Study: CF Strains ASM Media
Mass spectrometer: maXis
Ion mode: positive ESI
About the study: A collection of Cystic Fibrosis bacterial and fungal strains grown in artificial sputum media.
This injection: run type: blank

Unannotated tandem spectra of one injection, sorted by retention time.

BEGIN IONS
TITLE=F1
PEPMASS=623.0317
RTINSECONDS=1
331.955 112
393.973 164
413.977 101
455.986 110
475.995 138
477.991 238
540.006 684
541.011 88
558.016 233
623.032 999
END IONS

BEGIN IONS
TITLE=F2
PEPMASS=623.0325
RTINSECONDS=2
393.970 232
413.978 176
415.973 235
455.985 201
475.993 189
477.989 526
540.007 929
541.009 209
558.017 450
623.031 999
END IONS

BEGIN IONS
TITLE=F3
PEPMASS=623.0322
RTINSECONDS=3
393.972 231
413.975 136
415.973 148
455.987 159
475.993 164
477.990 351
540.007 999
541.011 148
558.015 298
623.032 942
END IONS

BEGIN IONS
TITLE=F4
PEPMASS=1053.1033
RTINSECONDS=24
132.102 206
204.063 42
226.042 47
922.011 999
922.118 42
923.014 164
923.225 61
924.019 84
END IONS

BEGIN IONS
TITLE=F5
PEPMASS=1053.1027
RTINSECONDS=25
132.103 145
222.032 61
922.012 999
923.016 104
924.009 50
END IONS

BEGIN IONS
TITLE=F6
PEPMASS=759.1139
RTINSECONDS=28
121.065 325
122.069 48
138.092 144
139.094 45
408.063 51
429.145 50
622.029 999
622.190 49
623.027 226
END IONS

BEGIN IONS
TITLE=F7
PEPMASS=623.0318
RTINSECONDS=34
331.951 124
393.972 163
413.977 159
415.974 129
455.987 159
475.996 227
477.989 366
540.007 837
558.018 237
623.034 999
END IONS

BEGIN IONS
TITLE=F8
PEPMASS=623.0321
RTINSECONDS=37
393.971 122
413.981 122
415.972 228
455.987 209
475.994 164
477.990 393
540.006 987
541.010 205
558.015 406
623.032 999
END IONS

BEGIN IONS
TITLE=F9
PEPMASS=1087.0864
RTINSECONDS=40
65.928 63
166.084 142
166.111 71
204.044 50
210.054 136
234.982 56
921.884 71
922.011 999
923.012 148
924.016 71
END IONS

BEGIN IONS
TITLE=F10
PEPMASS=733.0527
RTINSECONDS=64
205.085 115
394.738 151
452.897 95
461.034 95
564.830 108
606.728 99
644.012 999
644.117 145
645.014 190
660.833 124
END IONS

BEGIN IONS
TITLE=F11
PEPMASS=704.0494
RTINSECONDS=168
135.006 108
360.205 101
392.234 121
429.900 97
526.504 104
610.239 124
635.324 101
643.956 106
644.012 999
645.017 134
END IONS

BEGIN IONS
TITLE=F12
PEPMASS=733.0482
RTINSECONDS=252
115.039 163
223.135 140
308.694 147
338.963 142
494.454 191
566.300 154
598.408 140
622.037 187
644.010 999
645.009 187
END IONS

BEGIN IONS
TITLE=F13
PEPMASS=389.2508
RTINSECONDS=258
102.087 77
136.078 79
149.021 161
160.078 87
202.110 96
229.065 82
318.090 99
334.680 91
386.187 82
389.253 999
END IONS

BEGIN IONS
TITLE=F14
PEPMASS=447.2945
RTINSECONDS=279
110.084 142
115.037 124
120.079 126
151.003 102
169.023 122
174.052 132
206.977 108
212.948 128
282.955 165
447.291 999
END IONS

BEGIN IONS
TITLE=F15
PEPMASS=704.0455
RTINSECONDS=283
132.109 92
247.050 99
414.271 95
532.868 107
540.748 100
547.155 93
568.696 95
644.010 999
645.021 116
702.377 127
END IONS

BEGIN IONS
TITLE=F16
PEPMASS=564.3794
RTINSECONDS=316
189.018 174
240.018 162
267.006 177
283.959 216
307.211 168
317.710 155
344.253 158
379.176 195
424.476 210
564.381 999
END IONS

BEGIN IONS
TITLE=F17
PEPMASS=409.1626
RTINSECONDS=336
105.066 77
145.051 91
192.971 90
220.016 75
224.944 84
229.080 88
240.899 79
262.884 82
326.975 95
409.162 999
END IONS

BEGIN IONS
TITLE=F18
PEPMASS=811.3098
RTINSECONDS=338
187.012 57
409.158 72
425.137 999
426.136 304
427.139 181
428.136 73
616.961 54
628.723 51
644.032 60
647.250 53
END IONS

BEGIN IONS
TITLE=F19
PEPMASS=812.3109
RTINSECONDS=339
106.073 134
184.072 218
208.148 160
215.065 165
246.985 142
286.864 142
409.164 216
425.136 999
425.210 216
426.137 336
END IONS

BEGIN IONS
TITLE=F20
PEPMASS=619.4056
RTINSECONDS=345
331.950 188
393.969 220
413.977 295
415.973 182
455.988 348
475.991 239
477.988 519
540.006 999
558.017 350
619.403 188
END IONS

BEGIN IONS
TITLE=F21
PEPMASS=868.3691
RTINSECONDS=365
159.084 42
323.205 41
437.195 159
438.201 48
453.167 999
453.247 50
454.171 270
455.168 202
END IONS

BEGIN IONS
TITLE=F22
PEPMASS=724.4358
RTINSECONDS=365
135.032 142
229.908 138
288.935 133
288.976 149
303.117 133
369.381 156
401.099 154
437.192 999
438.200 455
530.777 124
END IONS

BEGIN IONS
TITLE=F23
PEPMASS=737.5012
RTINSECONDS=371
104.113 160
161.023 165
167.020 124
275.000 126
292.096 123
324.140 186
437.194 999
438.196 391
644.011 216
737.504 256
END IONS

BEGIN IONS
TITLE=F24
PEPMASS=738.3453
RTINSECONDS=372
155.029 91
166.161 103
184.074 106
268.121 83
324.165 74
437.192 999
437.273 76
438.194 206
510.095 79
644.003 122
END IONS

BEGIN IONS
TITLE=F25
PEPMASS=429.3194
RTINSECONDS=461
137.135 161
158.094 132
159.119 136
167.141 130
261.124 141
352.296 150
355.317 145
367.279 141
384.245 139
429.319 999
END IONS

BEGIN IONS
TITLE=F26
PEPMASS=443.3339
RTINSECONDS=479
93.070 79
100.074 107
121.107 103
162.958 76
221.976 80
284.144 87
341.195 87
354.141 80
390.288 97
443.335 999
END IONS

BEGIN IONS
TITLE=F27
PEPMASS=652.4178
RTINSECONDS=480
125.094 155
177.089 144
203.105 246
214.150 159
245.138 249
265.271 188
413.296 148
511.396 999
512.399 449
537.121 148
END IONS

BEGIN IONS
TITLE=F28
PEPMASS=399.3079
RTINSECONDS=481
101.041 97
130.063 111
163.021 134
184.076 189
228.160 117
259.018 105
264.276 134
265.284 119
272.898 101
399.307 999
END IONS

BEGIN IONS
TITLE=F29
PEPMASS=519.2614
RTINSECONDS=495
106.069 84
183.032 96
204.123 91
251.047 278
281.049 87
307.105 90
363.166 93
391.140 84
425.406 87
519.260 999
END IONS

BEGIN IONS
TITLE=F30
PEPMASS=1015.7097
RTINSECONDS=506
96.921 171
204.087 128
353.282 128
354.261 263
685.436 999
685.528 152
686.445 536
687.435 275
688.427 140
774.479 133
END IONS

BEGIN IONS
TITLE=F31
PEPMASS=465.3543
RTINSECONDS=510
84.083 109
102.092 336
239.154 104
311.297 498
328.325 213
333.020 92
353.230 181
368.355 999
369.356 135
465.358 312
END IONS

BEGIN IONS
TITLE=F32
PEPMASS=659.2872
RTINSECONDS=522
138.054 74
161.020 71
192.028 70
439.206 157
495.268 308
551.329 121
583.247 91
607.379 104
657.373 83
659.288 999
END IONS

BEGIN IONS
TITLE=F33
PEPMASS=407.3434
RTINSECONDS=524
86.097 77
95.085 102
109.104 90
123.119 87
149.062 92
160.985 79
184.074 633
264.272 349
381.393 86
407.342 999
END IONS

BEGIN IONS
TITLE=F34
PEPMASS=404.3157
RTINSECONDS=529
50.948 352
120.080 999
131.047 295
132.155 305
136.048 305
138.096 336
182.086 662
184.075 637
303.114 347
402.390 295
END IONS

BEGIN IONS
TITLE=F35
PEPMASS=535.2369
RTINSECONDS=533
181.157 146
212.171 133
256.266 142
282.282 148
283.259 345
299.068 157
366.372 146
397.366 999
532.198 183
535.239 334
END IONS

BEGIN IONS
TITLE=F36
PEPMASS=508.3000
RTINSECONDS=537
95.048 153
197.081 216
267.023 870
268.024 205
323.088 960
324.089 210
324.238 151
325.100 273
379.149 999
380.151 372
END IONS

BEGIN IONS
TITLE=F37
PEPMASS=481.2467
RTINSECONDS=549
81.086 149
102.094 149
195.139 158
255.231 144
275.079 184
276.069 151
326.289 330
425.188 316
428.277 146
481.253 999
END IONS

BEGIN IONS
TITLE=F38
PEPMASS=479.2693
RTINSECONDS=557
89.058 110
113.045 104
123.115 91
130.077 100
182.194 91
245.036 122
295.132 105
308.098 114
476.328 86
479.269 999
END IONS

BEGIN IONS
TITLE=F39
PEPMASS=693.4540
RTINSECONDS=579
115.083 85
184.073 137
204.084 121
211.095 109
415.275 79
437.215 105
505.349 132
506.358 142
691.513 358
693.458 999
END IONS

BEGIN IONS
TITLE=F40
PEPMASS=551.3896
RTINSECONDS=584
233.880 162
264.268 919
265.270 319
282.282 212
381.211 155
534.518 421
535.540 166
549.422 152
549.444 189
551.391 999
END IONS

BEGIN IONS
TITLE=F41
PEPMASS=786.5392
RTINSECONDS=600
142.912 141
157.122 166
184.074 999
185.113 130
186.122 255
203.127 160
215.141 137
605.558 190
784.569 128
786.535 176
END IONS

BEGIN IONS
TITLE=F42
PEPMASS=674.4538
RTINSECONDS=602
100.076 267
142.123 520
156.138 859
200.164 999
201.165 171
338.339 205
339.343 201
405.198 244
671.486 181
674.446 350
END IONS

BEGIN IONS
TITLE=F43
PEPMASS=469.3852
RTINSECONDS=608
126.099 103
172.858 88
230.252 113
312.305 116
368.346 101
368.885 88
427.401 115
435.353 103
450.341 89
469.384 999
END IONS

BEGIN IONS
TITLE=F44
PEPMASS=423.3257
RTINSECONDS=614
102.091 71
136.863 66
138.093 72
156.102 97
190.911 71
262.726 76
271.059 86
321.146 66
407.293 311
423.326 999
END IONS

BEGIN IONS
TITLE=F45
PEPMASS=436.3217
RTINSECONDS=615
123.113 67
157.084 72
173.143 87
209.084 84
221.064 79
237.153 87
335.156 72
353.278 70
366.236 70
436.319 999
END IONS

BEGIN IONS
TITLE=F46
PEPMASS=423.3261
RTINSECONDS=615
101.059 110
110.095 126
123.115 104
133.082 104
149.133 104
157.097 136
321.292 106
355.250 112
407.295 171
423.327 999
END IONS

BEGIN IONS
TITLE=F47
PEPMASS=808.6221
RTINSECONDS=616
115.077 170
163.114 239
164.120 212
219.173 999
233.175 263
242.281 170
291.231 202
349.258 278
517.376 217
639.012 182
END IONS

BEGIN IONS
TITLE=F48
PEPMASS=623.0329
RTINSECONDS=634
264.268 196
331.951 187
455.989 319
475.995 297
477.989 399
540.007 968
541.007 309
558.017 375
620.367 240
623.034 999
END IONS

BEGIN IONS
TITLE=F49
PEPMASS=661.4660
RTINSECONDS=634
156.990 165
219.183 190
255.060 167
264.271 275
285.261 180
405.236 235
406.241 167
489.352 327
524.468 157
661.465 999
END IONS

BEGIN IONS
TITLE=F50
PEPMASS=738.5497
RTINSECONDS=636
118.088 81
125.021 86
184.074 224
263.213 85
368.349 82
516.346 84
537.281 94
735.464 191
736.460 84
738.546 999
END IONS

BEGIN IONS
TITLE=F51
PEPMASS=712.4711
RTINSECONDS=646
252.265 313
264.271 999
518.490 378
536.505 452
591.358 371
592.368 253
647.428 521
648.423 373
669.409 359
669.442 264
END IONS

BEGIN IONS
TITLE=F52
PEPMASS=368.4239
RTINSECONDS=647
100.078 156
135.082 135
137.058 117
155.070 115
250.955 126
283.012 117
324.325 203
354.025 156
366.285 194
368.422 999
END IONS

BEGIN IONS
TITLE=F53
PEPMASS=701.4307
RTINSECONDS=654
184.072 466
264.269 338
265.275 120
282.280 91
350.269 57
502.509 70
520.515 150
644.360 61
699.435 57
701.430 999
END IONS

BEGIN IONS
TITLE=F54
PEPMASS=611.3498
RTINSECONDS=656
87.044 113
263.197 295
283.265 112
286.084 101
313.179 839
314.187 303
315.183 158
553.391 999
554.393 298
609.344 483
END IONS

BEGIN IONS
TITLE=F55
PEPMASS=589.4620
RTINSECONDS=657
117.092 136
175.143 145
250.169 122
283.274 168
417.251 142
429.295 126
525.347 128
587.419 188
587.551 999
587.647 142
END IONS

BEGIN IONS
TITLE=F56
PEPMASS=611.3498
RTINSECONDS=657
155.028 136
282.279 187
313.181 999
314.184 126
474.959 132
497.282 248
553.390 839
554.391 208
609.343 512
609.419 136
END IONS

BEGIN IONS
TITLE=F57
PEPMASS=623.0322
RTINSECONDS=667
207.100 162
264.269 327
350.947 154
393.970 356
394.960 137
475.997 290
477.988 202
540.007 999
558.021 162
623.033 880
END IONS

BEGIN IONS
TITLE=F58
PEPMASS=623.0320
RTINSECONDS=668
97.102 209
331.956 247
351.968 222
415.977 359
475.995 518
477.988 398
540.004 999
558.012 288
619.368 370
623.033 800
END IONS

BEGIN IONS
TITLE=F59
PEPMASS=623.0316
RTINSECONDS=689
393.972 545
455.984 162
475.992 382
477.990 318
495.268 238
540.004 885
552.326 214
558.018 218
620.373 296
623.031 999
END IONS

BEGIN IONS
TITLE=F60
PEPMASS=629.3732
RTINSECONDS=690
101.057 61
123.042 64
133.082 67
184.112 64
317.210 105
319.229 68
403.196 60
440.211 93
627.562 60
629.369 999
END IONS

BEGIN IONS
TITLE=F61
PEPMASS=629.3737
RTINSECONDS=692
124.114 86
133.087 81
153.005 90
204.983 84
233.169 78
266.198 89
279.147 75
328.076 100
483.912 94
629.373 999
END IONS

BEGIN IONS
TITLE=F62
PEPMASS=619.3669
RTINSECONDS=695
136.956 219
140.904 228
192.924 219
331.947 521
415.968 393
455.989 265
475.988 271
477.989 469
540.008 999
619.364 798
END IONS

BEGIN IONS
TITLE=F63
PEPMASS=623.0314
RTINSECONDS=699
264.271 643
393.970 519
415.986 348
477.986 596
540.007 425
558.013 273
573.367 246
620.367 273
621.379 251
623.032 999
END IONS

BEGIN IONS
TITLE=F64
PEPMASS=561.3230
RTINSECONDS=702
260.903 183
322.348 128
338.188 117
394.336 137
419.206 139
515.335 137
559.382 613
559.445 126
559.513 360
561.324 999
END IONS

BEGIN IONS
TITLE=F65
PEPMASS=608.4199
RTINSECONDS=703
87.042 234
250.112 112
270.271 110
282.280 112
327.335 101
379.168 115
429.401 121
533.084 128
584.957 108
608.418 999
END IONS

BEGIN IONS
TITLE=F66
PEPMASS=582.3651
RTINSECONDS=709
313.189 98
319.300 100
341.210 140
345.155 110
474.316 779
494.154 108
530.378 999
543.382 106
579.306 108
582.369 206
END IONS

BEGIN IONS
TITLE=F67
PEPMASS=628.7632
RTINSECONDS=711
176.130 314
313.279 573
326.139 350
338.273 320
341.302 456
530.385 396
586.434 999
591.388 309
603.384 304
626.439 314
END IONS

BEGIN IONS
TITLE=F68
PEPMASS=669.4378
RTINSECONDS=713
87.042 153
163.141 130
206.897 130
220.180 214
265.284 130
310.282 140
375.212 132
437.185 153
586.435 188
669.439 999
END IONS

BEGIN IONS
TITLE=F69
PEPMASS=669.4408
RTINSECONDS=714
158.966 82
200.125 97
219.171 116
312.302 72
341.211 103
377.205 92
525.484 75
530.378 108
573.500 101
669.442 999
END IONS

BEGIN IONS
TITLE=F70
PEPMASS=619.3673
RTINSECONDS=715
187.107 320
232.266 338
264.270 320
351.955 549
393.970 797
455.987 441
477.987 364
540.007 999
541.008 391
619.367 950
END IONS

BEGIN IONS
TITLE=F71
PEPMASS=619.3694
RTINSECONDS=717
329.962 260
331.949 381
333.955 234
415.971 337
477.991 431
540.005 999
558.016 207
617.399 393
617.451 266
619.364 825
END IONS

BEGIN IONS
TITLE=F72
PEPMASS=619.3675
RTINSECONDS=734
182.978 304
301.214 370
332.020 339
373.953 282
477.995 312
540.005 365
558.011 339
574.390 286
600.589 317
619.362 999
END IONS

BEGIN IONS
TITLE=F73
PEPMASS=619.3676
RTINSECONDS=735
223.976 327
284.254 355
284.884 365
393.971 327
414.044 336
540.008 847
558.013 473
573.367 450
617.383 355
619.367 999
END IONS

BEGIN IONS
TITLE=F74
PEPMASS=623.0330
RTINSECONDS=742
216.919 266
329.955 312
331.959 342
393.980 345
476.011 281
540.011 742
558.020 309
619.373 272
620.370 300
623.028 999
END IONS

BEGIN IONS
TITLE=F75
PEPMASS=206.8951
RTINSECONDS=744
107.065 137
124.087 301
134.091 132
149.075 162
150.068 999
165.112 123
172.086 116
177.113 127
188.107 146
193.074 144
END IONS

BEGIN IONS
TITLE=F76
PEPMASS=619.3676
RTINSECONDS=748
125.019 378
150.979 355
233.130 372
415.974 485
455.984 473
461.794 360
477.990 556
540.010 686
558.013 544
619.368 999
END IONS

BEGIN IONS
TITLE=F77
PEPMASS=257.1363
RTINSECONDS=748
82.948 113
146.061 580
147.069 250
163.121 102
174.055 109
175.063 999
175.100 97
186.053 228
188.072 417
189.082 116
END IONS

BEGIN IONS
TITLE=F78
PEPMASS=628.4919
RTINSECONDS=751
158.966 151
203.129 157
216.127 134
242.287 146
265.197 127
343.230 140
560.502 999
561.508 381
562.509 149
567.366 138
END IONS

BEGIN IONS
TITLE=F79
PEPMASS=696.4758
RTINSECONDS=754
87.045 138
118.986 88
158.966 84
197.119 107
470.955 84
560.129 89
560.500 999
561.499 614
562.506 259
645.374 85
END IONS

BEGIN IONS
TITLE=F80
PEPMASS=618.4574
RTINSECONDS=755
130.158 140
219.112 142
335.225 130
475.983 148
540.002 216
558.010 140
560.497 999
560.571 136
561.501 408
562.508 165
END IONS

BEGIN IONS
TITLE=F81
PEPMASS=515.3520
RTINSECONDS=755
212.112 184
256.268 139
259.283 158
264.268 239
286.305 143
415.801 163
444.990 146
512.493 158
513.503 139
515.352 999
END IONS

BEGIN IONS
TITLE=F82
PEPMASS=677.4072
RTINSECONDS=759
81.072 210
98.103 191
264.267 280
319.165 148
560.502 268
560.580 153
561.519 172
607.384 160
674.749 153
677.405 999
END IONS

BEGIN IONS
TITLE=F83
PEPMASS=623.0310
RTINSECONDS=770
264.270 212
481.491 288
537.396 957
538.402 382
540.015 420
619.366 329
620.364 613
621.307 265
621.416 250
623.030 999
END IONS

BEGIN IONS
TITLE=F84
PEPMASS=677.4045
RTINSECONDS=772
439.207 160
495.261 661
496.270 305
537.393 224
551.327 999
552.330 144
607.388 680
608.386 316
663.459 508
677.406 482
END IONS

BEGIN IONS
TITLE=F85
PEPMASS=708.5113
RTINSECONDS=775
495.265 426
495.365 111
496.266 131
537.402 111
551.332 814
552.331 268
607.390 999
608.392 279
663.456 597
664.458 372
END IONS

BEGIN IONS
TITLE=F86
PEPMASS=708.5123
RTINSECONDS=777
495.268 270
496.268 222
551.329 999
552.334 322
607.392 778
608.393 611
609.408 144
663.455 668
664.457 378
665.462 173
END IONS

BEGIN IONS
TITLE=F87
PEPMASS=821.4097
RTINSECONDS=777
156.087 145
156.137 180
160.133 142
163.128 134
200.131 153
657.363 151
685.434 999
685.540 189
686.439 852
687.445 145
END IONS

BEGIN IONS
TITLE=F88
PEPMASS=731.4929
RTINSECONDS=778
685.435 70
686.439 999
687.443 662
688.445 175
689.458 46
END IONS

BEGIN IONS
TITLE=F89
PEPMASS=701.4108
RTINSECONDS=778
86.093 128
177.119 144
184.073 276
233.182 170
308.234 139
357.231 137
663.463 158
685.442 203
698.458 158
701.413 999
END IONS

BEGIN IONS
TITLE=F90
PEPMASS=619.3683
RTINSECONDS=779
119.149 200
393.971 246
409.157 282
475.999 219
478.007 298
478.966 194
540.011 489
558.015 255
586.006 194
619.373 999
END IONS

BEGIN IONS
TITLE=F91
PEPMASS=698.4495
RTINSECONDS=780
87.041 404
145.085 744
200.122 369
206.139 496
261.169 453
323.791 369
551.333 397
663.458 425
664.449 999
698.457 439
END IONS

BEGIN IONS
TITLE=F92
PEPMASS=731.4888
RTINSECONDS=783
685.431 102
686.439 999
687.441 925
688.445 343
689.451 67
END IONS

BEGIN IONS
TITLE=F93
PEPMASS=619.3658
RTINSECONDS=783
168.003 272
255.155 253
393.968 455
415.970 369
455.980 501
477.988 540
478.020 377
540.007 921
616.585 264
619.366 999
END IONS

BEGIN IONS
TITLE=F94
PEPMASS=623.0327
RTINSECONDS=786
158.962 343
331.956 283
393.966 427
455.981 295
475.996 405
478.040 286
540.003 999
558.021 500
620.370 377
623.029 880
END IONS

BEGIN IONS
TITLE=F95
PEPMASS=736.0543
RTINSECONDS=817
149.009 114
178.975 114
538.614 105
580.700 161
588.756 125
608.825 118
623.033 109
638.765 115
644.013 999
645.009 150
END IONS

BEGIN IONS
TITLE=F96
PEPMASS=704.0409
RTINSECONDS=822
84.085 202
207.011 147
334.938 170
470.179 140
510.082 165
545.409 183
559.852 156
582.020 165
594.767 158
644.007 999
END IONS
